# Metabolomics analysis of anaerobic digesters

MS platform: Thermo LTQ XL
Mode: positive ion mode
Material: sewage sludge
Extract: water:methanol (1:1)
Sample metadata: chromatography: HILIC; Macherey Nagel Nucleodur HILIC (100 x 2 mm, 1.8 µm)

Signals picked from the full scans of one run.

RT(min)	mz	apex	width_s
14.35	325.073	2.3e4	6
14.35	590.426	1.3e4	43
14.35	146.980	1.2e4	20
14.35	162.989	1.1e4	27
14.35	66.149	1.1e4	25
14.35	320.523	1.0e4	6
14.37	322.990	1.8e4	29
14.37	200.009	1.1e4	10
14.39	118.086	2.9e4	48
14.39	225.072	1.5e4	24
14.40	184.045	2.9e5	7
14.40	201.072	3.3e4	15
14.40	463.306	1.8e4	8
14.40	185.059	1.6e4	28
14.40	82.026	1.4e4	48
14.40	217.105	8.3e3	8
14.42	139.990	1.4e4	13
14.42	167.048	1.4e4	15
14.42	164.121	1.1e4	6
14.42	232.929	1.0e4	12
14.43	202.056	4.5e4	25
14.43	124.024	2.7e4	10
14.43	524.306	1.3e4	13
14.43	199.941	9.4e3	54
14.45	183.061	1.2e5	20
14.45	282.013	7.2e4	21
14.45	105.042	2.8e4	15
14.45	200.030	1.8e4	34
14.45	153.090	1.5e4	37
14.45	203.040	1.2e4	25
14.45	59.062	1.1e4	4
14.45	165.000	1.0e4	13
14.46	138.939	1.5e4	6
14.46	157.999	1.3e4	43
14.46	180.975	1.1e4	5
14.46	288.118	9.2e3	5
14.48	164.080	1.7e4	30
14.48	286.107	1.2e4	9
14.48	572.943	1.2e4	19
14.48	166.051	1.2e4	13
14.48	181.032	1.0e4	14
14.48	330.336	9.1e3	17
14.49	175.119	3.4e4	18
14.49	117.114	1.0e4	8
14.51	158.012	3.2e5	12
14.51	200.019	5.5e4	10
14.51	105.042	1.6e4	13
14.51	243.287	1.2e4	19
14.51	356.940	8.0e3	9
14.52	301.008	4.2e4	24
14.52	142.035	3.3e4	12
14.52	240.987	1.4e4	15
14.52	201.020	1.4e4	25
14.52	185.048	1.4e4	20
14.52	246.181	1.3e4	19
14.52	200.063	1.1e4	19
14.52	98.000	1.0e4	8
14.52	262.042	9.4e3	31
14.52	551.355	8.3e3	10
14.54	165.050	1.1e5	22
14.54	186.043	2.8e4	19
14.55	164.119	9.6e3	4
14.57	300.024	1.8e4	31
14.57	86.517	1.3e4	10
14.57	296.928	9.3e3	9
14.58	158.012	3.0e5	4
14.60	184.062	1.4e4	20
14.60	146.099	1.2e4	34
14.61	199.039	3.5e5	27
14.61	284.011	1.3e4	16
14.61	181.982	1.1e4	17
14.63	59.059	1.9e4	13
14.63	158.987	1.8e4	9
14.63	391.284	1.3e4	31
14.63	330.897	9.3e3	9
14.64	146.095	1.7e4	6
14.64	80.993	1.6e4	21
14.64	391.224	1.1e4	6
14.64	221.022	8.4e3	14
14.66	123.091	3.6e5	17
14.66	165.109	2.8e5	19
14.66	200.018	3.4e4	9
14.66	198.950	3.0e4	12
14.66	200.013	2.1e4	26
14.66	256.939	1.4e4	34
14.66	199.982	1.2e4	25
14.66	219.007	8.8e3	5
14.67	98.975	5.3e4	10
14.67	326.068	2.0e4	12
14.67	355.945	1.4e4	8
14.67	339.971	1.1e4	8
14.67	260.957	9.6e3	11
14.69	164.106	4.1e4	9
14.69	200.008	1.2e4	11
14.70	204.016	8.5e4	58
14.70	139.992	1.7e4	6
14.70	398.976	1.6e4	28
14.70	320.978	1.6e4	16
14.70	524.306	1.1e4	10
14.71	287.117	8.5e4	26
14.71	158.985	3.2e4	17
14.71	90.526	3.0e4	12
14.71	256.952	2.6e4	19
14.71	496.956	2.1e4	27
14.71	218.975	1.2e4	22
14.71	124.024	1.1e4	9
14.71	286.483	9.3e3	12
14.73	200.018	4.1e4	12
14.73	146.093	2.4e4	25
14.73	200.033	1.6e4	13
14.73	480.279	1.4e4	15
14.74	218.996	3.4e4	32
14.74	200.031	2.0e4	29
14.74	146.099	1.4e4	19
14.74	219.022	1.2e4	9
14.74	185.048	8.8e3	4
14.76	316.002	7.2e4	51
14.76	164.104	3.4e4	30
14.76	81.520	2.9e4	17
14.76	200.014	2.0e4	25
14.76	164.099	1.9e4	27
14.77	317.989	3.1e4	27
14.77	114.091	2.1e4	29
14.77	158.981	1.5e4	50
14.77	200.036	1.2e4	14
14.77	262.042	1.1e4	11
14.77	240.987	1.1e4	12
14.79	546.399	2.1e4	28
14.79	64.016	1.3e4	6
14.79	330.897	9.5e3	8
14.79	86.517	9.0e3	7
14.80	98.975	4.0e4	5
14.82	414.954	6.7e4	42
14.82	358.012	3.1e4	41
14.82	208.558	2.0e4	24
14.82	177.007	1.7e4	12
14.82	151.096	1.7e4	26
14.82	158.988	1.7e4	11
14.82	260.957	1.4e4	24
14.83	354.941	1.2e5	106
14.83	200.031	2.2e4	32
14.83	268.098	2.1e4	21
14.83	223.010	1.7e4	11
14.83	150.094	1.7e4	30
14.83	200.945	1.1e4	23
14.83	243.287	8.9e3	4
14.85	260.044	1.9e5	103
14.85	256.973	1.3e5	141
14.85	287.116	6.8e4	11
14.85	256.945	2.4e4	4
14.85	257.968	2.1e4	20
14.85	301.984	2.0e4	35
14.85	166.114	1.7e4	75
14.85	118.086	1.5e4	16
14.85	155.154	1.2e4	9
14.85	181.981	1.1e4	5
14.85	356.940	1.0e4	10
14.85	473.991	1.0e4	19
14.86	277.478	2.2e4	28
14.86	356.472	2.1e4	15
14.86	572.942	1.9e4	23
14.86	107.031	1.9e4	18
14.86	166.113	1.5e4	63
14.88	219.037	3.9e4	56
14.88	237.979	3.9e4	43
14.88	474.975	3.4e4	51
14.88	200.042	2.2e4	26
14.88	325.073	1.5e4	20
14.88	411.322	1.5e4	23
14.88	162.989	1.2e4	25
14.89	316.986	4.3e5	69
14.89	297.991	4.1e5	68
14.89	199.941	1.4e4	45
14.89	96.921	1.3e4	20
14.89	217.104	1.1e4	8
14.89	273.947	9.6e3	21
14.91	98.975	7.4e4	11
14.91	241.049	6.1e4	97
14.91	435.250	2.6e4	39
14.91	223.010	1.4e4	4
14.91	259.060	1.3e4	34
14.91	158.002	1.0e4	7
14.92	164.106	5.1e4	4
14.92	255.989	2.6e4	72
14.92	256.948	2.1e4	17
14.92	261.047	1.8e4	28
14.92	163.968	8.0e3	5
14.94	217.049	6.8e4	97
14.94	200.027	6.3e4	43
14.94	158.986	3.4e4	18
14.94	198.950	2.6e4	59
14.94	221.022	1.3e4	12
14.94	181.032	1.0e4	5
14.94	197.960	9.6e3	18
14.94	375.251	8.9e3	8
14.94	98.964	8.1e3	7
14.95	200.019	6.7e4	29
14.95	164.171	1.8e4	112
14.95	98.974	1.2e4	22
14.96	307.488	2.5e4	18
14.96	218.029	1.2e4	11
14.96	176.139	1.2e4	8
14.96	415.958	1.2e4	12
14.96	288.118	1.1e4	25
14.98	123.091	4.3e5	9
14.98	183.047	2.7e4	29
14.98	139.991	1.6e4	12
14.98	370.295	1.3e4	54
14.98	82.026	1.2e4	6
14.98	219.012	1.0e4	9
14.98	198.483	9.6e3	10
14.99	202.027	3.1e4	53
14.99	90.526	2.6e4	9
14.99	355.945	1.3e4	25
15.01	158.012	4.1e5	3
15.01	256.964	2.9e5	49
15.01	165.109	2.6e5	12
15.01	377.007	4.8e4	58
15.01	146.094	2.5e4	11
15.01	197.955	1.8e4	12
15.01	191.022	1.8e4	11
15.01	200.037	1.3e4	8
15.01	452.917	1.2e4	8
15.02	158.012	3.9e5	8
15.02	147.112	3.3e4	15
15.02	104.992	3.0e4	20
15.02	512.930	1.9e4	14
15.02	391.225	1.7e4	13
15.02	364.091	1.4e4	43
15.02	455.347	1.2e4	20
15.02	279.039	1.2e4	10
15.04	326.069	1.5e4	11
15.04	286.483	1.1e4	6
15.04	95.523	1.0e4	9
15.05	241.529	2.9e4	8
15.05	139.988	1.4e4	29
15.05	139.987	1.4e4	13
15.05	480.280	1.3e4	8
15.05	256.939	1.3e4	4
15.05	317.005	9.3e3	26
15.07	159.999	2.0e4	19
15.07	167.110	1.1e4	7
15.07	473.990	1.0e4	9
15.07	219.021	8.5e3	5
15.08	143.994	1.6e4	4
15.08	376.023	1.3e4	6
15.08	72.879	8.0e3	12
15.10	98.975	4.5e4	14
15.11	185.021	1.6e4	12
15.11	200.035	9.7e3	9
15.13	274.274	1.5e4	26
15.13	325.073	1.3e4	22
15.13	194.592	9.0e3	47
15.14	77.071	2.5e4	34
15.14	164.080	1.6e4	27
15.14	66.149	1.1e4	248
15.16	277.478	2.1e4	10
15.16	201.020	1.2e4	35
15.16	339.971	9.8e3	10
15.16	157.999	9.4e3	20
15.17	166.107	1.6e5	135
15.17	222.026	1.5e4	38
15.17	330.897	1.0e4	17
15.17	258.972	9.4e3	26
15.19	199.039	4.0e5	51
15.19	288.118	1.5e4	11
15.19	158.993	8.1e3	12
15.20	200.009	1.1e4	8
15.20	200.064	9.5e3	19
15.23	287.117	6.6e4	27
15.23	200.031	1.9e4	30
15.23	164.140	1.6e4	35
15.23	118.086	1.5e4	11
15.23	165.116	1.4e4	27
15.23	199.982	1.2e4	18
15.23	277.105	1.1e4	9
15.23	65.019	1.0e4	25
15.23	221.022	9.7e3	5
15.23	415.957	9.5e3	10
15.23	218.974	9.5e3	18
15.26	83.060	1.1e4	6
15.26	197.960	1.0e4	10
15.26	239.106	9.1e3	5
15.29	256.950	1.8e4	5
15.29	114.091	1.7e4	5
15.29	262.042	1.3e4	6
15.29	158.001	1.1e4	27
15.32	260.957	1.3e4	12
15.32	411.321	1.0e4	16
15.33	326.067	1.2e4	16
15.35	59.059	2.8e4	11
15.36	141.005	3.2e4	17
15.36	186.043	8.5e3	4
15.38	287.116	5.5e4	16
15.38	325.072	1.4e4	15
15.38	199.001	1.3e4	4
15.38	452.919	1.1e4	10
15.38	655.382	1.1e4	10
15.39	158.012	3.2e5	4
15.39	81.988	7.0e4	40
15.39	158.985	3.5e4	9
15.39	158.985	2.5e4	35
15.39	172.908	9.4e3	10
15.41	139.990	1.1e4	16
15.41	243.287	9.2e3	13
15.42	81.520	2.1e4	10
15.42	223.010	1.8e4	8
15.42	356.472	1.4e4	13
15.42	181.982	8.5e3	8
15.42	221.022	8.2e3	19
15.44	77.071	1.6e4	6
15.44	158.002	1.2e4	8
15.44	163.132	9.8e3	20
15.44	277.105	8.8e3	11
15.45	165.109	1.8e5	10
15.45	98.975	3.5e4	7
15.45	259.060	1.1e4	27
15.45	321.131	9.8e3	19
15.45	339.971	9.2e3	12
15.45	175.119	9.1e3	9
15.47	200.013	1.7e4	9
15.48	204.141	1.3e4	12
15.48	256.945	9.3e3	7
15.50	200.019	5.6e4	10
15.50	98.000	1.1e4	54
15.50	168.123	1.0e4	12
15.51	98.975	5.7e4	4
15.51	197.955	1.8e4	58
15.51	167.110	1.1e4	20
15.51	79.991	1.1e4	5
15.51	268.103	9.9e3	20
15.51	355.945	9.7e3	17
15.53	164.107	6.7e4	7
15.53	112.895	1.9e4	7
15.53	86.517	8.2e3	12
15.54	151.096	1.8e4	10
15.54	140.004	1.2e4	6
15.54	139.987	1.1e4	24
15.54	243.287	1.1e4	6
15.54	195.123	1.1e4	12
15.54	157.996	1.0e4	18
15.54	568.333	9.3e3	8
15.54	332.894	8.5e3	7
15.56	192.141	6.2e4	86
15.56	146.094	1.2e4	10
15.56	232.929	1.0e4	12
15.57	136.940	2.1e5	12
15.57	98.975	4.0e4	4
15.57	479.276	3.2e4	55
15.57	114.091	1.9e4	36
15.57	524.305	1.5e4	45
15.57	61.047	1.5e4	21
15.57	185.021	1.4e4	31
15.57	257.967	1.1e4	7
15.57	464.305	9.3e3	6
15.57	162.989	8.5e3	10
15.59	81.520	1.7e4	5
15.59	320.978	1.5e4	12
15.60	104.107	2.1e4	25
15.60	241.528	1.5e4	12
15.60	143.994	1.0e4	7
15.60	193.143	9.4e3	10
15.61	212.086	8.4e3	8
15.63	104.992	2.7e4	50
15.63	159.999	1.7e4	12
15.64	200.019	4.1e4	20
15.64	140.004	1.2e4	7
15.66	139.990	1.2e4	36
15.67	98.975	4.2e4	24
15.67	96.921	1.3e4	32
15.69	155.154	1.3e4	28
15.69	201.020	8.3e3	10
15.70	277.477	1.6e4	27
15.70	139.991	1.4e4	27
15.70	325.072	1.3e4	13
15.70	90.525	1.3e4	12
15.72	178.125	3.2e4	51
15.72	391.284	1.8e4	7
15.72	256.949	1.6e4	8
15.72	512.930	1.1e4	20
15.72	306.264	1.0e4	20
15.73	136.940	2.1e5	9
15.73	77.071	2.8e4	22
15.73	164.118	1.4e4	14
15.73	326.068	1.3e4	41
15.73	309.098	1.2e4	15
15.73	200.009	1.0e4	12
15.73	452.918	9.1e3	18
15.75	325.072	1.6e4	15
15.75	480.280	9.4e3	23
15.75	414.963	8.1e3	6
15.76	419.277	1.6e4	12
15.76	166.114	1.3e4	11
15.76	199.180	9.0e3	11
15.78	287.116	5.5e4	16
15.78	98.975	3.9e4	12
15.78	112.895	2.7e4	36
15.78	611.355	2.0e4	48
15.78	256.939	1.2e4	39
15.78	391.225	1.2e4	10
